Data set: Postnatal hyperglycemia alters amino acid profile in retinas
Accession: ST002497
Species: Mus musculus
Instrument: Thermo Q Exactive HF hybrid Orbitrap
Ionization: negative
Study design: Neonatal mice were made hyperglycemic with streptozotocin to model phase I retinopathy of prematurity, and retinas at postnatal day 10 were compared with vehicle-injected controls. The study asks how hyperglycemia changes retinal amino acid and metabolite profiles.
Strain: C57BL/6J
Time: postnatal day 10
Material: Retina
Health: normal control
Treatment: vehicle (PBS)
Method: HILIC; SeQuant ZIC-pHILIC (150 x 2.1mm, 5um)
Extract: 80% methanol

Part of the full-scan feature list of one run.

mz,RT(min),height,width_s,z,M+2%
157.0120,7.72,3.1e4,32,-,-
348.0909,7.72,2.4e4,26,-,-
303.0497,7.72,2.4e4,23,-,-
184.0605,7.72,1.9e4,23,-,-
116.9273,7.75,1.1e5,7,-,-
280.0858,7.75,6.7e4,15,-,-
302.0000,7.75,5.1e4,9,-,-
121.0283,7.75,4.2e4,23,-,-
459.1002,7.75,2.4e4,13,-,-
457.0849,7.75,2.2e4,11,-,-
253.0494,7.77,8.5e4,14,-,-
825.2182,7.77,4.6e4,15,1,-
171.0663,7.77,3.1e4,6,-,-
220.1780,7.77,1.8e4,4,-,-
543.1403,7.77,1.7e4,25,-,-
305.0290,7.77,1.6e4,12,-,-
96.9762,7.79,8.9e4,139,-,-
455.1530,7.82,7.4e4,11,1,-
388.1360,7.82,5.2e4,16,1,-
130.0595,7.82,2.9e4,15,-,-
652.2338,7.82,2.9e4,10,-,-
847.1995,7.82,1.8e4,11,-,-
182.0119,7.82,1.8e4,12,-,-
384.1523,7.84,9.1e4,15,1,-
121.0395,7.84,5.5e4,28,-,-
107.0239,7.84,3.6e4,21,-,-
202.0726,7.84,3.5e4,16,-,-
146.0712,7.84,3.0e4,22,-,-
111.0552,7.84,2.9e4,25,-,-
579.1184,7.84,2.5e4,10,-,-
106.0198,7.84,2.4e4,7,-,-
214.0727,7.84,2.2e4,19,-,-
200.0933,7.84,2.1e4,21,-,-
250.0388,7.84,2.1e4,24,-,-
165.0770,7.84,1.9e4,12,-,-
84.0192,7.84,1.6e4,24,-,-
99.0180,7.84,1.6e4,36,-,-
394.9855,7.86,1.4e5,12,-,-
412.1107,7.86,7.4e4,10,1,-
136.1000,7.86,3.0e4,16,-,-
674.2159,7.86,2.2e4,9,-,-
68.0129,7.86,2.0e4,23,-,-
94.9959,7.88,3.4e4,50,-,-
406.1343,7.88,3.0e4,10,-,-
361.0374,7.88,1.6e4,8,-,-
414.1264,7.91,1.0e5,13,1,-
329.0476,7.91,5.0e4,13,-,-
317.9951,7.91,2.2e4,14,-,-
127.0501,7.91,1.8e4,22,-,-
162.0767,7.91,1.7e4,25,-,-
163.0615,7.94,1.3e5,21,-,-
91.0289,7.94,1.2e5,21,-,-
131.0351,7.94,1.2e5,19,-,-
188.9045,7.94,8.5e4,14,-,-
133.0508,7.94,7.8e4,21,-,-
121.0508,7.94,7.8e4,19,-,-
186.0776,7.94,7.7e4,21,-,-
148.0502,7.94,7.5e4,26,-,-
171.0667,7.94,6.8e4,15,-,-
82.0399,7.94,6.8e4,19,-,-
122.0348,7.94,6.4e4,19,-,-
157.0509,7.94,6.3e4,13,-,-
150.0661,7.94,6.2e4,21,-,-
134.0348,7.94,5.7e4,21,-,-
199.0714,7.94,5.6e4,17,-,-
159.0666,7.94,5.5e4,19,-,-
175.0616,7.94,5.0e4,19,-,-
105.0446,7.94,4.9e4,25,-,-
123.0552,7.94,4.8e4,24,-,-
192.0327,7.94,4.6e4,15,-,-
147.0664,7.94,4.5e4,21,-,-
138.0661,7.94,4.4e4,19,-,-
82.0286,7.94,4.3e4,19,-,-
162.0662,7.94,4.3e4,22,-,-
198.0777,7.94,3.8e4,19,-,-
190.0725,7.94,3.8e4,19,-,-
172.0619,7.94,3.3e4,19,-,-
95.0239,7.94,3.0e4,15,-,-
216.0884,7.94,2.8e4,21,-,-
173.0824,7.94,2.8e4,21,-,-
213.0887,7.94,2.6e4,15,-,-
225.0887,7.94,2.5e4,19,-,-
134.0712,7.94,2.3e4,22,-,-
191.0928,7.94,2.1e4,16,-,-
161.0821,7.94,2.1e4,15,-,-
158.0461,7.94,2.1e4,13,-,-
161.0458,7.94,1.9e4,15,-,-
135.0664,7.94,1.6e4,19,-,-
164.0818,7.94,1.6e4,43,-,-
96.0555,7.94,1.6e4,17,-,-
166.0610,7.94,1.6e4,24,-,-
174.0775,7.94,1.6e4,15,-,-
228.0883,7.94,1.6e4,18,-,-
316.7387,7.97,1.5e5,14,-,-
136.0505,7.97,9.5e4,19,-,-
120.0555,7.97,6.6e4,23,-,-
318.7369,7.97,6.1e4,14,-,-
118.0399,7.97,5.1e4,15,-,-
320.1612,7.97,4.7e4,11,-,-
108.0191,7.97,4.7e4,21,-,-
